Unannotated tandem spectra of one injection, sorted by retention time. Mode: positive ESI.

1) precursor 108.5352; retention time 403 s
96.0154 100

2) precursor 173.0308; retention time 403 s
150.0132 100
161.0354 15
170.0422 11
160.0449 8
151.0804 7
164.0628 6
143.9980 4

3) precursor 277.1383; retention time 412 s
277.1394 100
156.0349 75
149.0111 18
131.0004 13
167.0189 13
118.0259 12
229.9967 9
234.9547 8
165.0389 8
132.0032 7
196.1178 7
112.9894 6
256.0860 6
205.0410 6
248.9454 6
82.9784 6
176.0249 6
231.9301 6
83.0477 5
103.0246 5
107.0751 5
235.0039 5
170.9984 5
252.9520 5
266.9484 5
81.0688 5
86.9760 5
143.0006 5
147.0287 5
239.1572 5
149.1334 4
97.0246 4
221.0412 4
201.9211 4

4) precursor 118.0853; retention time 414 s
118.0859 100
96.0084 8

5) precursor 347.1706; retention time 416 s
156.0372 100
311.0735 71
330.9015 68
228.0627 62
276.1472 52
331.9109 52
261.8758 49
237.0635 44
183.0992 43
345.1874 41
120.0085 40
262.1563 40
244.9265 38
249.0155 38
275.1372 38
105.0327 36
283.9480 36
327.2777 36
158.9663 35
293.0552 35
97.0238 33
251.0426 33
219.0204 29
233.0056 29
254.9041 29
256.9015 29
340.9362 29
282.6878 27
124.9888 25
325.9514 24
313.2046 22
310.9138 21
317.9975 19

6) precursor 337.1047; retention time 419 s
337.1046 100
308.9109 16
309.9146 7
331.3417 7
306.9047 7
213.0507 6
335.1267 6
287.0745 6
240.9273 5
269.0066 5
296.9141 5
210.0729 5
293.1296 5
247.8998 5
290.8914 5
278.0362 4
312.9091 4
258.9028 4
291.9020 4
255.8866 4
272.8935 4
323.8744 3

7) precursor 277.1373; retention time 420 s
277.1380 100
234.9515 11
130.9997 10
275.2775 10
156.0336 9
216.9681 8
143.0068 6
113.0532 6
164.9790 6
248.9423 6
254.9434 6
134.9375 5
211.9879 5
250.9356 5
177.0039 5
235.9555 5
104.0927 5
255.0188 5
149.0104 5
150.0113 4
191.0194 4
83.0843 4
174.9621 4
221.0009 4
191.9674 4
236.9579 4
161.0140 4
170.9978 4
186.9168 4
192.1417 4
230.9914 4
119.0605 3
265.0681 3
104.1077 3
173.0119 3
158.9920 3

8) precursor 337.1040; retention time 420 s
337.1048 100
312.9296 17
158.0536 11
279.8815 10
113.1238 9
276.1363 8
296.0791 8
226.1035 8
294.9147 8
276.9056 7
229.0819 6
234.9056 6
274.9177 6
288.0164 6
186.9225 6
314.9299 6
327.8608 6

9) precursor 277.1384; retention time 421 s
277.1371 100
198.9608 12
130.9989 9
149.0126 9
156.0349 7
91.0531 6
252.9641 6
147.0289 5
253.0090 5
236.9537 4
191.0319 4
203.0220 4
216.9396 4
260.1240 4
116.9820 3
126.0238 3
213.9113 3
257.9746 3
210.9641 3
225.0248 3
229.9965 3
269.9123 3
149.1411 3
194.8665 3
196.1142 3
204.0695 3
234.9457 3
158.9924 3
167.0229 3
270.1256 3
118.0293 3
171.1198 3
275.1926 3
227.0223 3
139.1424 2
172.9871 2

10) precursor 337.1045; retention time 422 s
337.1035 100
254.9491 8
81.0706 7
314.0506 6
159.0402 5
296.9034 5
315.0966 5
330.9229 5
335.1292 5
240.9094 5
151.0173 5
206.0724 5
298.1010 5
335.0920 5
220.9502 4
234.9165 4
276.9055 4
335.2613 4
261.1028 4
276.8441 4
335.1816 4
294.9047 3
187.0795 3
297.9062 3

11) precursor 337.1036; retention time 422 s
337.1002 100
335.1259 12
335.0957 9
335.1744 9
313.1436 8
312.8954 8
308.0791 8
306.9101 7
312.1028 7
301.9120 7
295.1089 6
260.1115 6
289.9833 6
310.0354 6
295.0478 6
317.1010 6
305.8858 5
314.9280 5
330.9163 5
207.0982 5
223.9267 5
296.9146 5
135.1125 4
335.0572 4
268.8745 4
334.0268 4
272.8770 4
225.1646 3
323.0631 3

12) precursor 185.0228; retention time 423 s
170.0427 100
179.0493 52
165.1647 50
179.9796 48
161.0473 47
161.9568 42
172.9869 41
142.0470 39
143.9466 39
109.0544 38
139.9840 33
150.0611 33
162.0055 33
170.0200 32
140.9957 29
143.9897 27
119.9465 24
172.9028 20
102.9683 17

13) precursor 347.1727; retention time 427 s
347.1720 100
143.0034 15
311.0565 15
322.8885 14
191.0341 14
176.9642 13
344.0868 13
323.9513 12
220.0125 11
201.0052 11
321.0047 11
337.0063 10
212.1121 10
228.0579 10
97.0308 9
147.0233 9
237.0700 9
282.9106 9
327.2682 9
345.0681 9
322.1897 8
177.0049 8
203.0250 8
288.0964 8
246.0373 8
178.0197 7
197.0976 7
326.9650 7
85.1001 7
229.0828 7
293.0484 7
294.0527 7
298.9590 7
130.9857 6
309.1444 6

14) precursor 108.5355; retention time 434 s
87.0031 100
96.0080 50
105.0147 36
86.0066 34

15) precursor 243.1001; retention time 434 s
189.0573 100
175.0431 46
134.0612 45
131.0491 43
229.9237 36
232.9324 35
185.0604 30
184.0870 29
211.0674 29
234.1785 28
171.1120 27
206.9714 27
145.0513 26
227.9473 26
133.0542 25
221.9390 25
179.0582 24
201.0574 24
131.0175 21
155.0854 20
129.0681 18
197.9355 18
219.8607 18
187.0775 17
226.2220 16
227.0686 16

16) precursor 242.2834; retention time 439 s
242.2805 100
85.1024 15
211.0758 14
189.0620 11
145.0483 9
222.0763 9
232.9270 9
232.9559 7
160.0375 7
198.1434 7
226.9346 7
143.0528 6
216.7845 6
131.0447 6
214.0581 6
219.0201 5
173.0969 5
226.1158 5
200.0395 5
213.0867 5
187.0345 4
229.9476 4
175.0391 4

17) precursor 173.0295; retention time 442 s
150.0127 100
132.0015 23
158.1184 14
155.1145 13
154.0807 10
148.0186 9
161.0283 9
155.0574 8

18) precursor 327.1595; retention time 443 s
327.1634 100
271.0902 49
285.1074 31
297.1056 18
234.1557 16
266.9202 14
286.8734 14
255.0646 14
173.0583 13
159.0138 12
272.1106 12
239.0677 10
274.1347 10
305.0211 10
270.0962 10
297.9323 10
90.9746 9
186.0322 9
186.0631 9
278.8929 9
278.9445 9
289.9125 9
316.9047 9
253.0848 8
207.9612 8
280.9046 8
324.8776 8
252.9429 8
272.0880 8
312.0500 8
138.1317 7
187.0719 7
316.9291 7
192.9951 7
203.0340 7
238.2068 7

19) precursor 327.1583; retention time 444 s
271.1017 100
239.0737 86
260.9127 54
259.1012 51
229.0426 48
216.8921 39
297.0865 37
185.0427 36
227.0707 36
141.0765 35
171.0826 35
263.8885 35
307.1913 35
315.0504 35
198.0658 33
303.0589 33
286.1070 32
270.0857 31
243.1326 30
96.0147 28
300.9288 28
155.0822 27
240.9389 27
245.0119 27
251.0793 27
211.0800 26
128.0636 25
185.0942 25
242.0913 25
295.1353 25
262.9297 23
271.0541 23
232.0638 22
318.8712 22
283.1563 21
214.0907 20

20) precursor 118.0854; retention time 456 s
118.0855 100
106.5306 7

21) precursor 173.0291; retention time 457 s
150.0134 100
136.9311 15
161.0257 15
115.9480 12
170.0363 11
128.0582 10
148.9625 10
143.9967 9
167.9444 9
131.9991 9
162.0036 8
148.9438 6

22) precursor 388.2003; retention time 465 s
345.2157 100
379.1917 42
379.6979 36
346.2137 27
120.9661 23
299.1160 14
380.7011 12
233.0862 11
135.1164 10
363.2269 10
388.2033 9
363.0583 7
89.0168 7
229.0255 6
234.0905 6
356.0819 6
281.1110 6
304.2804 6
79.0530 6
107.0888 6
298.8114 6
335.9198 6
193.1619 6
207.1149 6
267.0839 6
328.0727 6
339.3777 6
349.1265 6
268.8825 6
373.3076 6
145.0989 5
301.1288 5
380.2010 5
229.8489 5
331.0759 5
89.0599 5

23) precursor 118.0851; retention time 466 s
118.0855 100
103.9553 13

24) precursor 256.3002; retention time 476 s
256.3026 100
215.0822 68
252.9488 68
252.9679 65
229.0501 60
227.0747 47
234.9461 43
158.9298 37
201.9390 36
253.9493 36
212.0319 33
243.0609 33
212.0034 32
217.0490 31
236.9356 31
199.0803 29
200.0795 29
214.9270 29
243.0965 28
191.0232 27
217.0796 27
133.0816 25
244.0680 25
239.1453 24
250.9410 24
197.0293 19
250.8717 19
237.0007 17
213.2270 15
231.9937 15

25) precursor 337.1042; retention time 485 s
337.1065 100
312.9173 16
160.0217 16
249.0933 14
313.0402 13
81.0855 12
319.0555 12
310.1573 12
150.8990 11
230.9375 11
300.8991 11
277.9039 10
315.9151 10
264.9413 9
222.9441 9
255.8745 9
289.9178 9
294.9151 9
267.0852 9
310.9154 9
316.0538 9
279.2350 8
214.9268 8
324.1270 8
272.8819 7
292.9011 7
295.8854 7
305.0876 7
260.9618 7
222.9086 6
306.7623 6
324.9149 6
294.2016 5
290.9007 5
310.9447 4

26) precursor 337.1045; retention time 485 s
337.1023 100
309.9972 11
205.0455 10
333.9114 10
90.9779 9
278.8724 9
324.3925 9
314.8985 9
144.0806 8
228.9240 8
230.9256 7
109.0641 7
259.9003 7
283.1305 7
99.0431 7
282.1341 7
311.8909 7
243.9002 6
310.9170 6
279.1812 6
290.8961 6
236.8912 5
275.0501 5
295.0520 5
209.0373 5
306.1083 5
174.0949 5
308.8929 4
313.9184 4
335.2138 4
326.9085 4

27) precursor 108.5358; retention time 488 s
105.0131 100
98.0113 96
96.0064 50
99.0695 38
87.0032 24

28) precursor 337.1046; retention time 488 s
337.1021 100
270.9310 14
294.9024 14
122.1035 11
330.9256 11
335.2529 10
312.9270 10
316.8118 10
79.0509 9
320.9005 9
335.2017 9
159.0218 8
240.8657 8
277.1396 8
292.9087 8
308.9045 7
254.9047 6
266.9556 6
272.0056 5
290.9035 5
297.8991 4

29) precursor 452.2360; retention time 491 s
452.2377 100
285.0993 63
324.1175 26
128.9882 12
370.8832 11
171.0678 10
109.1043 10
303.1068 10
193.1298 9
286.1028 9
85.0273 9
156.0636 8
387.8714 8
201.0077 8
250.9546 8
304.1065 8
267.0864 8
328.3877 8
434.9142 8
388.8886 8
412.0901 7
382.8747 7
285.0492 7
320.8849 7
221.0828 6
239.2335 6
314.2886 6
371.7292 6
192.0671 6
282.8710 6
308.0654 6
375.0338 6
450.2605 6
146.0824 6
219.0202 6
332.8539 6

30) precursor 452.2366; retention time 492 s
452.2379 100
285.1004 39
324.1150 23
267.0936 10
371.2068 7
358.3157 5
333.1220 5
303.1103 5
170.9942 4
286.1057 4
313.2652 4
388.9055 4
406.2230 4
250.8719 3
202.0805 3
357.3765 3
143.0519 3
287.1029 3
387.3648 3
429.1240 3
130.0260 3
407.3340 3
182.9677 3
335.0778 3
359.2432 3
397.3646 3
127.0342 3
178.0735 3
408.6509 3
207.0711 3
252.0959 3
103.0379 2
400.8721 2
419.4988 2
81.0664 2
131.0831 2

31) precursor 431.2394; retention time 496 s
429.3183 100
431.2430 24
284.8668 18
203.0227 17
389.9131 16
107.0834 15
210.9633 15
238.1441 15
394.9361 15
351.1828 13
366.1365 12
386.0959 12
423.2256 12
229.0793 12
285.8632 12
422.2293 12
357.8645 11
402.2389 11
288.2035 11
359.3762 11
219.0173 10
382.9417 10
392.0197 10
422.7283 10
142.0156 9
280.0925 9
287.1189 9
362.9288 9
367.1742 9
399.8552 9
314.8556 9
356.9813 9
368.8633 9
373.1436 9
429.2417 9
257.0754 9

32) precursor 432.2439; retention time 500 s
432.2431 100
430.2283 53
386.2067 19
367.1693 18
230.9100 16
275.1978 15
349.1706 15
423.2112 15
91.0402 14
368.1869 14
99.9886 14
363.1779 14
390.8696 14
264.8741 13
267.8578 13
181.0625 12
336.8860 12
340.1039 12
427.0285 12
106.0239 11
292.8248 11
361.8683 11
334.8089 11
252.0903 10
327.8772 10
296.9675 10
392.3643 10
273.1057 10
347.8818 10
355.8569 10
367.3592 10
380.9040 10
405.2614 10
416.8769 10
156.9968 9
386.0477 9

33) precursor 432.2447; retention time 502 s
432.2398 100
269.0921 26
335.1897 26
367.1761 24
247.0871 23
287.1092 21
349.1694 21
371.8466 20
390.8535 20
376.8672 17
225.0829 17
315.3650 17
401.9290 16
350.1415 16
398.2619 16
396.8429 15
203.0899 15
366.8654 15
392.8397 15
327.8861 14
233.0245 14
353.2019 14
363.3676 14
270.2420 13
293.1406 13
357.8683 13
375.1678 13
401.4208 13
336.1714 13
387.1907 13
421.2147 12
205.0896 12
233.1203 12
271.1040 12
288.8809 12
386.8267 12

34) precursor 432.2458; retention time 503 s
287.1207 100
335.1920 100
247.0868 94
156.9977 83
385.1867 79
317.1307 69
300.8250 65
397.1964 65
365.1757 63
111.0422 62
237.0799 62
244.0866 62
351.1037 62
229.0764 60
430.7324 60
349.1519 58
390.8604 58
289.1447 56
400.9502 56
284.1069 54
373.8472 54
409.9391 54
411.0151 54
329.8622 52
226.9525 50
273.1005 50
371.0687 50
375.9536 50
386.1864 50
430.4908 50
193.1986 48
324.9867 48
382.3864 48
187.1535 46
195.9014 46
204.1371 46

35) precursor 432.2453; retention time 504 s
432.2513 100
335.2580 16
247.0897 14
368.8674 14
319.1848 14
421.2318 14
349.1754 13
336.1924 11
251.0927 10
368.1815 10
256.9091 10
430.2260 10
381.1839 9
342.2754 8
354.8605 8
393.3547 8
326.8817 8
428.9468 8
411.4932 8
226.9488 7
353.9411 7
250.8406 7
372.7368 7
376.1982 7
396.9938 7
430.7176 7
108.0940 6
250.9326 6
255.0912 6
340.8708 6
406.8959 6
95.0832 6
215.0323 6
259.1216 6
317.8644 6
337.2021 6

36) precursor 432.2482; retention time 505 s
432.2461 100
349.1661 26
429.3112 23
381.6943 20
319.1135 18
343.0015 17
151.1380 16
423.7272 16
375.0422 16
334.3656 15
202.9619 14
293.1314 14
322.3150 14
366.8494 14
195.1349 14
389.1907 14
398.8388 14
380.4617 13
411.4987 13
229.0660 12
317.1788 12
350.1807 12
411.0038 12
269.1061 12
310.9239 12
380.8647 12
297.8857 11
304.0831 11
329.2040 11
361.8666 11
430.2277 11
224.0733 11
229.1315 11
315.3645 11
430.7398 11
287.1139 10

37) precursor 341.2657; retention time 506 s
341.2667 100
271.9073 9
272.9276 8
219.9266 6
290.8897 6
317.9088 5
316.1151 5
316.9603 5
330.9139 5
299.1006 4
308.1688 4
324.3730 4
264.8797 4
229.0825 4
308.0403 4
311.9146 4
300.9106 4
334.7844 3
252.9097 3
324.1094 3
292.9512 3
158.9286 3
213.0543 2
249.9294 2
204.9392 2

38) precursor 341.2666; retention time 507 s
341.2655 100
271.9396 13
339.0090 12
280.8578 12
335.9154 11
209.9807 11
98.9793 10
243.0659 9
309.9026 9
312.8867 9
289.8795 8
201.0113 7
266.9380 7
332.9491 7
158.9939 7
201.9063 7
281.8896 7
103.0803 6
163.0728 6
290.8965 6
314.0139 6
276.9436 6
245.0908 5
339.0467 4
339.1395 4
202.0136 4

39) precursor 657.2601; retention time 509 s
657.2584 100
597.2380 70
598.2357 53
569.2388 32
599.2325 32
597.1746 19
470.1781 18
570.2441 17
497.1741 15
468.1785 13
481.1478 12
595.1680 10
496.1721 10
111.9461 9
452.7323 9
503.8069 9
442.1580 8
472.1765 8
272.7849 8
596.1630 8
474.3185 8
479.7739 8
441.2076 8
442.2052 8
557.1752 8
475.1817 7
630.2632 7
436.8376 7
467.1772 7
495.8359 7
563.0305 7
616.3949 7
365.8027 7
440.1478 7
482.1509 7
524.1346 7

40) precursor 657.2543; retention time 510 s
657.2530 100
597.2350 87
599.2400 49
655.1962 27
598.2437 24
654.3029 22
569.2221 21
600.2333 21
601.2504 20
454.1537 19
449.0625 19
350.8993 18
533.3522 18
210.9677 17
468.1823 17
459.2202 16
364.8593 15
467.1357 15
481.1464 14
561.9008 14
593.1582 14
559.2524 14
568.7765 13
366.2430 12
434.6508 12
549.7296 12
570.2457 12
629.7111 12
440.1484 12
487.1967 12
531.2394 12
579.7577 12
134.9986 11
462.7222 11
542.2498 11
441.1873 11

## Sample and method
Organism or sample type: Citrus sinensis
Acquired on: maXis 4G
Study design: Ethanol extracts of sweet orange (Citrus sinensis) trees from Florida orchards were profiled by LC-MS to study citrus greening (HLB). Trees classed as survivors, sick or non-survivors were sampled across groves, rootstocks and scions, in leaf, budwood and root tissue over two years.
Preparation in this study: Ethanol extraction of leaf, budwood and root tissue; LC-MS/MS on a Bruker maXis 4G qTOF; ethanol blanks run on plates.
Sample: extract: ethanol; material: Leaf; strain: Hamlin scion
Title: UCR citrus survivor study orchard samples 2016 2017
